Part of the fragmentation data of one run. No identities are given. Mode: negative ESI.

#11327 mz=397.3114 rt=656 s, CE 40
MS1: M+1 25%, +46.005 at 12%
397.3111 1.00
135.0442 0.04
122.0362 0.03
192.9289 0.02
300.9867 0.02
146.9245 0.01
90.9335 0.01
219.1412 0.01
191.1098 0.01
355.3052 0.01
81.0339 0.01
149.0609 0.01
260.9199 0.01
395.2987 0.01

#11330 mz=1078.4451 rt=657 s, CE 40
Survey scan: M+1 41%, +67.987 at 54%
300.9753 1.00
301.0135 0.81
279.2358 0.53
648.5140 0.45
258.7401 0.42
178.8558 0.40
304.6795 0.37

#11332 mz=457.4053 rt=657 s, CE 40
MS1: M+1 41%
457.4051 1.00
214.1230 0.18
214.0869 0.11
300.9751 0.06
214.1544 0.04
301.0130 0.04
214.0611 0.03
429.3390 0.03
214.1837 0.03
214.2088 0.03
178.1426 0.03
402.2943 0.02
421.0975 0.02
214.2637 0.02

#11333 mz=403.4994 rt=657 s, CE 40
361.3477 1.00
81.0335 0.25
359.3702 0.16
300.9912 0.12
122.0376 0.12

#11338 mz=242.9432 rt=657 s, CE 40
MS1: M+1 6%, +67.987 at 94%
174.9554 1.00
146.9603 0.70
118.9652 0.15
174.9306 0.03
160.9776 0.03
202.9939 0.02
223.0020 0.02
194.9903 0.01
150.8961 0.01
138.9314 0.01

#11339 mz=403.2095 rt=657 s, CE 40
361.3479 1.00
81.0334 0.30
359.3735 0.16
300.9917 0.15
122.0375 0.13

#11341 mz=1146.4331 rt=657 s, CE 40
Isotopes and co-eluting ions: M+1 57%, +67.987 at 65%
300.9740 1.00
279.2360 0.42
584.5170 0.35
364.7231 0.30
454.1187 0.29
112.9850 0.28

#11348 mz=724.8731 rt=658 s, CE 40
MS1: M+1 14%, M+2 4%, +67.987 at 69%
300.9751 1.00
112.9855 0.66
301.0167 0.43
710.3596 0.32
316.9498 0.26
710.4714 0.24
248.9633 0.20
134.1398 0.18
268.8033 0.18
72.0225 0.17
183.2253 0.16
520.3263 0.16

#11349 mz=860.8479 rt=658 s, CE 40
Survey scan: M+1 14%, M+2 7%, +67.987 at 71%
300.9953 1.00
710.8658 0.29
783.0526 0.18
419.1713 0.18
241.2157 0.15
182.1111 0.13

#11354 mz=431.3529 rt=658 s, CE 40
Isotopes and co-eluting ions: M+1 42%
158.9778 1.00
226.9653 0.90
300.9684 0.58
301.0126 0.53
130.9842 0.48
403.3621 0.33
200.2191 0.19
114.9887 0.18
429.3374 0.17
106.0258 0.17
262.0656 0.16
282.9965 0.15
51.9163 0.15
166.0768 0.15

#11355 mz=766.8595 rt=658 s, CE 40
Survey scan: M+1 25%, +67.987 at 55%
301.0043 1.00
710.4738 0.32
279.2395 0.25
263.1860 0.19

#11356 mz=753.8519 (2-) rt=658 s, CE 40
300.9821 1.00
221.6788 0.56
221.6583 0.38
106.1496 0.27

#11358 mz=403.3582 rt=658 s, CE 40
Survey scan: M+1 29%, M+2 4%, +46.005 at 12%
403.3584 1.00
361.3480 0.06
81.0336 0.01
301.0013 0.01
359.3740 0.01
122.0368 0.01
79.0546 0.01

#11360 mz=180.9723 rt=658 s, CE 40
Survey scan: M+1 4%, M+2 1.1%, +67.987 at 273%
112.9845 1.00
149.0085 0.03
101.0243 0.01
71.0133 0.01
59.0132 0.01
89.0243 0.01

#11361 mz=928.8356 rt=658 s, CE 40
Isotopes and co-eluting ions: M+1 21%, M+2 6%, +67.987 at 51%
214.1950 1.00
214.2211 0.63
301.0076 0.34
300.9665 0.22
511.2656 0.13
569.3754 0.13
246.2336 0.12
547.4620 0.11
355.9892 0.11

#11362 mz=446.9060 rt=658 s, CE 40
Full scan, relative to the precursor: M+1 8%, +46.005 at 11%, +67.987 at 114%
174.9552 1.00
146.9600 0.47
242.9431 0.44
300.9788 0.15
310.9349 0.08
225.0094 0.06
301.0212 0.04
118.9663 0.04
208.9772 0.03
160.9778 0.03
394.3285 0.02
375.7992 0.02
242.9170 0.02
92.0455 0.02

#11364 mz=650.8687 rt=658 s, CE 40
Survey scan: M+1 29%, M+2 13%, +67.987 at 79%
300.9945 1.00
174.9565 0.35
625.7445 0.18
273.1571 0.18
160.1289 0.17
65.9751 0.16
68.0729 0.16
50.8975 0.16
56.9728 0.15

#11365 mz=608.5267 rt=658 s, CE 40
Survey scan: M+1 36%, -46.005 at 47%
300.9884 1.00
523.6994 0.10
460.0387 0.09
59.0283 0.08

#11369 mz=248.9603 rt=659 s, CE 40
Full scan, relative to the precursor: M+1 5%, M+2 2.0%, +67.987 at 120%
112.9845 1.00
180.9724 0.04
62.5035 0.01

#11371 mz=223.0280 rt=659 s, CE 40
223.0279 1.00
74.9896 0.09
149.0086 0.07
206.9966 0.04
93.0002 0.02
202.9949 0.01
112.9857 0.01
182.9894 0.01

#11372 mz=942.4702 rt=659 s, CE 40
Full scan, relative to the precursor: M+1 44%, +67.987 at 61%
214.9473 1.00
214.9737 0.69
279.2373 0.49
738.5181 0.45
301.0073 0.38
112.9856 0.14
243.9735 0.13
87.9892 0.12
111.8685 0.12

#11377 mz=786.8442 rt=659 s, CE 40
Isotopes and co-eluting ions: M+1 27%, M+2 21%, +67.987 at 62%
215.0228 1.00
300.9883 0.35
215.0492 0.27
223.0590 0.12
449.8979 0.10

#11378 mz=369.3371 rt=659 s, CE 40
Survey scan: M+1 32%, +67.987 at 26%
369.3380 1.00
164.9273 0.17
215.0288 0.16
323.3371 0.10
214.9888 0.07
174.9560 0.05
300.9989 0.05
242.1267 0.05
232.9155 0.04
215.0662 0.04
216.9902 0.04
159.0388 0.04
292.1325 0.04
215.1293 0.03

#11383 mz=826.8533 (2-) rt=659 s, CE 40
279.2328 1.00
281.2476 0.66
301.0020 0.62
766.5328 0.55
280.2371 0.42
282.2527 0.29
300.9613 0.21
646.6171 0.20
709.7458 0.17
664.6217 0.16
889.6880 0.15
715.3806 0.14
1578.4620 0.13
738.3820 0.13

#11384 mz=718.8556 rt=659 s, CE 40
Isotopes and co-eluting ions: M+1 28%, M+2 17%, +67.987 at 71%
301.0012 1.00
709.5300 0.26
271.1050 0.15
174.9575 0.15
356.3932 0.13
505.8741 0.13
263.7823 0.13
64.9484 0.13
146.8402 0.13

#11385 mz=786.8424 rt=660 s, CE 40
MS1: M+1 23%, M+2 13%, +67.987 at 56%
213.4861 1.00
300.9932 0.28
62.4576 0.11
97.4438 0.06
64.1901 0.05
257.1472 0.05
134.2803 0.05
61.6252 0.05
116.3456 0.05
211.7297 0.05
124.8737 0.04

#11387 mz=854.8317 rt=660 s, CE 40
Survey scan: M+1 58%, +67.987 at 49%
301.0020 1.00
713.6086 0.28
300.9604 0.16
665.9775 0.11
720.8350 0.11

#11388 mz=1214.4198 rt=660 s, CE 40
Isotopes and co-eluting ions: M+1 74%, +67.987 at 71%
301.0051 1.00
300.9632 0.40
710.8524 0.31
1054.9564 0.16
330.9940 0.16
222.0839 0.16
155.0632 0.15

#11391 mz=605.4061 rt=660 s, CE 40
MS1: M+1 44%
605.4070 1.00
175.0392 0.34
213.7600 0.31
300.9922 0.19
133.0281 0.18
531.3682 0.17
160.0169 0.14
513.3598 0.08
161.0251 0.07
134.0369 0.06
91.0406 0.04
193.0520 0.04
86.0849 0.04

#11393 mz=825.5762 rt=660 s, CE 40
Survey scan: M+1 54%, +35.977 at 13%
301.0037 1.00
279.2364 0.53
281.2512 0.42
711.1274 0.40
141.0461 0.19
79.9266 0.17

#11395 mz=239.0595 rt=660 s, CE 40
223.0279 1.00
102.9556 0.41
213.9530 0.13
91.0210 0.07
74.9896 0.05
223.0048 0.05
112.9859 0.03
239.0632 0.03
222.9934 0.03
149.0105 0.03
206.9994 0.02
190.9942 0.02
222.9772 0.02
170.9449 0.02

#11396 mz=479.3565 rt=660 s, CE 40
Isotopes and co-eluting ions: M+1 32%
479.3569 1.00
300.9741 0.14
351.2059 0.07
337.1903 0.07
301.0162 0.06
206.9002 0.05
274.8887 0.04
365.2203 0.03
445.1368 0.02
179.2297 0.02
342.8783 0.02
419.0078 0.02

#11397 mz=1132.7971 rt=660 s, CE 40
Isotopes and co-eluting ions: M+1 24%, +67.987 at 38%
301.0123 1.00
300.9676 0.84
710.9928 0.29
711.1147 0.29
226.8705 0.22
134.0762 0.22
287.1432 0.21
195.0213 0.19
404.7648 0.18
87.8811 0.17

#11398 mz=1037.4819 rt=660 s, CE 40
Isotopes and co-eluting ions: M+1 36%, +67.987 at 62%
216.2176 1.00
300.9904 0.29
216.1919 0.17
842.4122 0.12
141.8917 0.11
548.8839 0.11
936.6339 0.11
459.1386 0.10
136.9131 0.10

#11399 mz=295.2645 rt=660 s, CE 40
158.9777 1.00
295.2688 0.94
130.9828 0.55
226.9671 0.19
114.9876 0.18
102.9883 0.08
216.1922 0.06
235.0033 0.05
216.2264 0.05
86.9934 0.05
210.1164 0.04
177.1543 0.04
277.2212 0.04
140.0315 0.03

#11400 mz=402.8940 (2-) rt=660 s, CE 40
361.3477 1.00
214.6099 0.52
214.6500 0.34
81.0341 0.33
221.6672 0.22
221.6883 0.18
359.3729 0.16
130.9445 0.15
214.5717 0.14
300.9781 0.14
62.4185 0.13

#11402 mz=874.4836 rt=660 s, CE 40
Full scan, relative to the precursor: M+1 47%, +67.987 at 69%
279.2363 1.00
300.9962 0.67
738.5156 0.39
365.2021 0.30
674.8497 0.26
261.9602 0.23

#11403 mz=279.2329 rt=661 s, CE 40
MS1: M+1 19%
279.2327 1.00
259.0034 0.01
238.9955 0.01
116.9960 0.01
210.9999 0.01
265.1393 0.01
232.9285 0.01

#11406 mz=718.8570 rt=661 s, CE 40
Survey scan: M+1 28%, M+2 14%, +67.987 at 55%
300.9825 1.00
711.2184 0.24
711.3436 0.19
264.7161 0.13
177.0715 0.11

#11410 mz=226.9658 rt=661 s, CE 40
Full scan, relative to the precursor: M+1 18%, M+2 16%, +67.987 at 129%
158.9777 1.00
130.9827 0.82
114.9877 0.15
102.9883 0.10
142.9932 0.09
206.9894 0.09
86.9931 0.09
162.9996 0.07
70.9981 0.07
178.9929 0.06
181.0728 0.05
92.9956 0.04
210.9747 0.04
81.0762 0.03

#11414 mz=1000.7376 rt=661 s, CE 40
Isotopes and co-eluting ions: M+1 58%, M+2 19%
279.2329 1.00
1000.7367 0.67
78.9579 0.20
301.0133 0.09
300.9695 0.08
710.3231 0.05
152.9958 0.03
738.5400 0.03
652.5349 0.03
467.0882 0.03
301.3383 0.03
93.0765 0.03

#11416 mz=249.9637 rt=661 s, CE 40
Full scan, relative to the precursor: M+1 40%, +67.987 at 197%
113.9879 1.00
112.9845 0.90
181.9765 0.07
133.1201 0.03

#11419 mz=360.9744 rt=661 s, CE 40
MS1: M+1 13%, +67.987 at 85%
157.0113 1.00
89.0232 0.86
300.9784 0.41
112.9853 0.17
293.1844 0.12
225.0020 0.08
252.9943 0.08

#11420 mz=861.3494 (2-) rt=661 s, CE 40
300.9991 1.00
279.2331 0.70
283.2639 0.59
152.9942 0.29
710.2229 0.26
579.3331 0.24
241.0112 0.23
384.9404 0.22
225.8514 0.21
1223.2067 0.21
1656.7817 0.20
397.7319 0.19
230.5612 0.16

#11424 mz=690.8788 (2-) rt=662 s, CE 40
300.9840 1.00
710.4595 0.42
1028.5995 0.18
365.5159 0.17
362.7718 0.16

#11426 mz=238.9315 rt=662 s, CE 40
223.0280 1.00
102.9557 0.49
91.0209 0.08
74.9897 0.05
112.9855 0.04
149.0105 0.03
222.9929 0.03
206.9983 0.02
199.0012 0.01
218.9877 0.01
190.9938 0.01
170.9452 0.01

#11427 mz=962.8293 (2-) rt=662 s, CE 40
279.2330 1.00
255.2332 0.83
300.9934 0.59
280.2375 0.48
397.1352 0.43
379.1251 0.42
256.2350 0.39
654.3794 0.18
916.6000 0.18
636.3636 0.16
398.1390 0.14
653.3807 0.13
710.7444 0.13
380.1257 0.12

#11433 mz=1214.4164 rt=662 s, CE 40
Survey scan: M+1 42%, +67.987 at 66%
301.0012 1.00
300.9398 0.51
465.4210 0.23
626.3348 0.21
279.2355 0.20
316.2789 0.19
426.9122 0.18
141.8294 0.18
136.9801 0.18
154.1972 0.18
436.4832 0.17

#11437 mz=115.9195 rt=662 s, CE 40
115.9197 1.00
62.4734 0.21
99.9256 0.14

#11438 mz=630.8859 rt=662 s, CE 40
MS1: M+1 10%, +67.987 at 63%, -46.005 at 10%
300.9932 1.00
62.5249 0.20
62.5216 0.14
526.0752 0.13
134.5796 0.12
85.4727 0.12
102.6459 0.11
101.2355 0.11
72.5312 0.10

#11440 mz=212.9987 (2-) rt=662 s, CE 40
300.9856 1.00
212.9980 0.58
166.9947 0.30
192.9920 0.25
62.5619 0.22
164.9972 0.18
144.9909 0.17
173.0033 0.16
193.0100 0.14
172.9870 0.14
68.9950 0.13
90.7316 0.12
404.4348 0.12
162.7590 0.10

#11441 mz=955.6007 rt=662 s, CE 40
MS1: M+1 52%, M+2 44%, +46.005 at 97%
300.9873 1.00
295.2325 0.33
710.3127 0.26
279.2368 0.17
876.9949 0.13
236.2085 0.12
326.9428 0.11
287.9590 0.10
145.9822 0.10

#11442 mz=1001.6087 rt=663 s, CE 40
279.2334 1.00
280.2371 0.44
301.0043 0.27
78.9587 0.21
709.9606 0.14
300.9629 0.11
152.9971 0.07
277.0585 0.06
682.8715 0.06
266.8379 0.05
130.0428 0.05

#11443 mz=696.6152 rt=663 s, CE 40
280.2364 1.00
279.2331 0.96
78.9578 0.94
300.9902 0.84
152.9946 0.82
415.2326 0.40
416.2366 0.30
434.2417 0.15
234.0088 0.11
100.0703 0.10

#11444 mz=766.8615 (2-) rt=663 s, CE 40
279.2332 1.00
300.9850 0.46
221.6630 0.28
221.6842 0.21
222.9601 0.17
301.0503 0.16
129.2623 0.14
848.3688 0.14
404.4041 0.13
114.7973 0.12
227.9482 0.12
156.5830 0.12
141.1575 0.12

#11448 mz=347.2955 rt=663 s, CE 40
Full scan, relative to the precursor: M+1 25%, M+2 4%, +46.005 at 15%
347.2958 1.00
305.2851 0.07
81.0334 0.02
303.3057 0.01
122.0382 0.01
301.0041 0.01
79.0549 0.01

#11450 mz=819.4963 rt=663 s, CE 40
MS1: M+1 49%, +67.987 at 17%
300.9775 1.00
711.0522 0.29
78.9586 0.27
301.0187 0.22
241.2194 0.21
279.2370 0.18
243.8531 0.14
459.3282 0.13
258.9663 0.12
168.8643 0.12
199.2263 0.12
497.5345 0.12

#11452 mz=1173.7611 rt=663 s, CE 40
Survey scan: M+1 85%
1173.7617 1.00
257.1547 0.52
215.8702 0.35
300.9883 0.12
387.2234 0.12
229.1625 0.11
215.8960 0.07
605.3879 0.06
277.1843 0.06
459.2422 0.06
231.1779 0.05
205.1626 0.05
159.1210 0.04
165.1000 0.04

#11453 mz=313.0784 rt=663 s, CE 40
91.0209 1.00
301.0010 0.35
74.9896 0.21
272.9984 0.12
93.0004 0.08
264.9893 0.06
297.0465 0.05
252.9896 0.05
100.0698 0.04
171.0472 0.04

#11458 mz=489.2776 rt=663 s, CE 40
125.0234 1.00
283.1106 0.59
214.7526 0.14
300.9942 0.09
57.0338 0.09
148.9573 0.05
230.2110 0.03
157.9317 0.02
206.9585 0.02
296.2782 0.02
210.8223 0.02
221.0560 0.02

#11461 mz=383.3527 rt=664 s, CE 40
383.3540 1.00
110.9746 0.77
178.9629 0.40
337.3482 0.37
300.9709 0.19
301.0150 0.15
159.1866 0.04
335.8326 0.04
136.1266 0.04
50.0137 0.03

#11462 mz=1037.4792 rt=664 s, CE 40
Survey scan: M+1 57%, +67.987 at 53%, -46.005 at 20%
300.9773 1.00
710.5242 0.31
710.6419 0.21
213.0768 0.17
244.7532 0.15
257.7458 0.14

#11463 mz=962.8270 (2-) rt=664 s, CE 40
279.2329 1.00
215.0589 0.99
255.2332 0.88
280.2364 0.44
379.1247 0.43
397.1353 0.43
256.2365 0.38
636.3685 0.30
398.1381 0.25
660.3704 0.19
916.6009 0.19
654.3732 0.18
301.0102 0.18
678.3887 0.10

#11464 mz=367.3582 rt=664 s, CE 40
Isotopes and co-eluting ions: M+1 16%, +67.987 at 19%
367.3612 1.00
300.9938 0.31
283.2664 0.07
94.9243 0.05
194.9863 0.05
349.8484 0.04
95.0225 0.04
323.3383 0.04
134.0979 0.03

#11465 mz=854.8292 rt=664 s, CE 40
215.2090 1.00
300.9806 0.29
215.2345 0.14
680.5880 0.11
774.1595 0.11
121.0941 0.10
75.0063 0.09

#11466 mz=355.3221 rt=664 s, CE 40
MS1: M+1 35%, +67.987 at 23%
355.3222 1.00
215.2141 0.21
215.1777 0.10
314.9905 0.08
281.2891 0.08
309.3193 0.07
218.9841 0.06
71.0493 0.06
169.0467 0.05
105.1359 0.04
92.0756 0.04

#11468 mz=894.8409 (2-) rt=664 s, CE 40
213.9868 1.00
214.0129 0.23
301.0110 0.18
300.9713 0.14
1453.3435 0.10
854.2975 0.09
512.2520 0.08
240.1807 0.07

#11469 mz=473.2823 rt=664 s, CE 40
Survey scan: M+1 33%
473.2823 1.00
213.8823 0.44
300.9891 0.12
205.1618 0.10
457.2556 0.05
111.1319 0.03
211.8957 0.02

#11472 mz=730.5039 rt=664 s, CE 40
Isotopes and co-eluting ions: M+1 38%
300.9971 1.00
271.2306 0.57
255.2347 0.38
152.9960 0.33
730.5054 0.31
78.9582 0.24
709.7720 0.23
188.9615 0.17

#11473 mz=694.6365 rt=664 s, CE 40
694.6357 1.00
78.9585 0.50
301.0041 0.40
351.3694 0.36
152.9964 0.32
62.0369 0.25
414.2222 0.24
280.2391 0.22
115.0210 0.21
253.2200 0.21
79.9751 0.20

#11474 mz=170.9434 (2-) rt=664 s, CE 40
102.9557 1.00
300.9766 0.43
104.9946 0.36
142.9922 0.35
92.9954 0.23
62.6083 0.16
151.0007 0.12
301.0179 0.12
103.0396 0.11
120.9906 0.10
110.9755 0.09
130.9948 0.08
142.2665 0.06
71.2510 0.05

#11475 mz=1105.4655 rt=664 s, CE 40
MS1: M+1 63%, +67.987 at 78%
300.9962 1.00
710.4456 0.25
389.7118 0.18
1079.7395 0.16
543.4285 0.16
586.6914 0.15

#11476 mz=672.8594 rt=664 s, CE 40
152.9966 1.00
78.9585 0.97
255.2357 0.89
256.2399 0.86
300.9738 0.64
280.2387 0.38
392.2342 0.36
414.9788 0.32
121.1375 0.30
491.6699 0.26
176.1044 0.26
71.9496 0.25
129.9250 0.24
78.9540 0.24

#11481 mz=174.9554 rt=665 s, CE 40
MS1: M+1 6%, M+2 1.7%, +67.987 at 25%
146.9603 1.00
118.9652 0.29
174.9555 0.17
160.9761 0.07
102.9699 0.01
132.9807 0.01
154.9919 0.01

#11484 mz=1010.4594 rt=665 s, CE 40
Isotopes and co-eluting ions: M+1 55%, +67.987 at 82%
300.9752 1.00
279.2353 0.49
301.0170 0.47
738.5179 0.40
709.7587 0.31
837.1995 0.25
117.8400 0.24
444.2266 0.21
127.9365 0.20

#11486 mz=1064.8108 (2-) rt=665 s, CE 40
300.9761 1.00
710.4941 0.49
301.0162 0.44
2075.9634 0.30
1193.9445 0.28
165.6917 0.22
179.5801 0.21
458.5796 0.20

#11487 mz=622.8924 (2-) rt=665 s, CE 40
300.9717 1.00
301.0151 0.57
709.5223 0.38
637.4340 0.26
773.8871 0.26
216.6577 0.24
403.5932 0.23
633.1045 0.23
155.3448 0.22
156.9348 0.22
113.9110 0.21

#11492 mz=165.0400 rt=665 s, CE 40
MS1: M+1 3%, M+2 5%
149.0086 1.00
165.0401 0.34
74.9896 0.07
91.0209 0.04
93.0001 0.02
136.9314 0.02
149.0376 0.01

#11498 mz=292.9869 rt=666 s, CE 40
89.0232 1.00
96.9590 0.84
157.0111 0.75
292.9866 0.13
221.1574 0.09
198.8774 0.08
272.9984 0.08
233.0051 0.08
252.9910 0.08
137.1630 0.07
65.9854 0.07
118.0025 0.07

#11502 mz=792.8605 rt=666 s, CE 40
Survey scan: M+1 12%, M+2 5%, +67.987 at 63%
300.9865 1.00
710.2524 0.29
158.8382 0.17
174.1474 0.15
112.9855 0.15
460.0749 0.13
254.1341 0.12
503.0181 0.12
134.0381 0.11
150.0266 0.10

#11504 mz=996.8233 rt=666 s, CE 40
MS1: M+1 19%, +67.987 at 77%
300.9945 1.00
710.3656 0.23
217.7853 0.15
100.9745 0.14
147.9815 0.13

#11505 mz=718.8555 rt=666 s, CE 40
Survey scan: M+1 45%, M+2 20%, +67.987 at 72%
300.9800 1.00
710.1816 0.23
710.0648 0.22
595.4732 0.17
650.0872 0.17
78.9535 0.16
353.7353 0.15

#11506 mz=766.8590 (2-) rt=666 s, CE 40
279.2335 1.00
300.9743 0.53
710.1290 0.25
301.0168 0.21
296.4324 0.13
293.7941 0.13
498.6079 0.12
669.0208 0.12
147.5242 0.11

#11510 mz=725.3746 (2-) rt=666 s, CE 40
112.9846 1.00
316.9490 0.42
300.9975 0.30
248.9605 0.25
221.6652 0.23
384.9368 0.21
180.9721 0.19
221.6870 0.16
452.9247 0.10
221.6422 0.10
774.5108 0.10
310.9930 0.09
120.6525 0.08

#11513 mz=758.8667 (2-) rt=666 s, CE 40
712.5369 1.00
215.9863 0.48
255.2325 0.23
300.9845 0.15
671.4655 0.14
152.9944 0.13
225.2206 0.06
113.0222 0.06
179.0555 0.06
119.0328 0.05
279.2340 0.05
278.2495 0.05

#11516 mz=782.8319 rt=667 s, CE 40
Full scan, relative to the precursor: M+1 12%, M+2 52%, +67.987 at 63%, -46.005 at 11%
301.0111 1.00
300.9679 0.70
710.3277 0.51
292.1915 0.24
707.2081 0.24
167.0661 0.21

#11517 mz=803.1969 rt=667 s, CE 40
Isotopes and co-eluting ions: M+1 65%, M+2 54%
300.9872 1.00
711.0392 0.20
531.9833 0.12
77.8728 0.11
233.2905 0.10
235.0933 0.10
173.8870 0.10

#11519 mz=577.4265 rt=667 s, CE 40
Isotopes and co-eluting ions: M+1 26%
577.4272 1.00
301.0054 0.34
133.0286 0.28
562.4134 0.15
300.9622 0.12
235.0636 0.06
499.2248 0.05

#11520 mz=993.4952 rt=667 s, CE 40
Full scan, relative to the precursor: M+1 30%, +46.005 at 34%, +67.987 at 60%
301.0002 1.00
711.9249 0.35
501.3633 0.12
687.4560 0.11
135.0266 0.11
435.2862 0.11
298.0612 0.10

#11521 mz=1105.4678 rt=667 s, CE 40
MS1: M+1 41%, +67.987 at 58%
300.9917 1.00
300.9338 0.22
205.1801 0.19
313.7482 0.17
424.0448 0.15
87.8951 0.14

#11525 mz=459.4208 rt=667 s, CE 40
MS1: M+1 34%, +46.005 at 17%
459.4213 1.00
300.9725 0.12
301.0157 0.08
51.0463 0.05
417.4143 0.04
255.2365 0.03
362.9536 0.03
415.0027 0.03
152.9962 0.03
311.8630 0.03
146.8407 0.03
148.1328 0.03
92.9118 0.03
50.0306 0.03

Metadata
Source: Triticum aestivum
MS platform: Thermo Q Exactive HF-X Orbitrap
Material: grain
Method: negative polarity, C18
Strain: Zhengmai 7698
Extract: 80% methanol
Sample: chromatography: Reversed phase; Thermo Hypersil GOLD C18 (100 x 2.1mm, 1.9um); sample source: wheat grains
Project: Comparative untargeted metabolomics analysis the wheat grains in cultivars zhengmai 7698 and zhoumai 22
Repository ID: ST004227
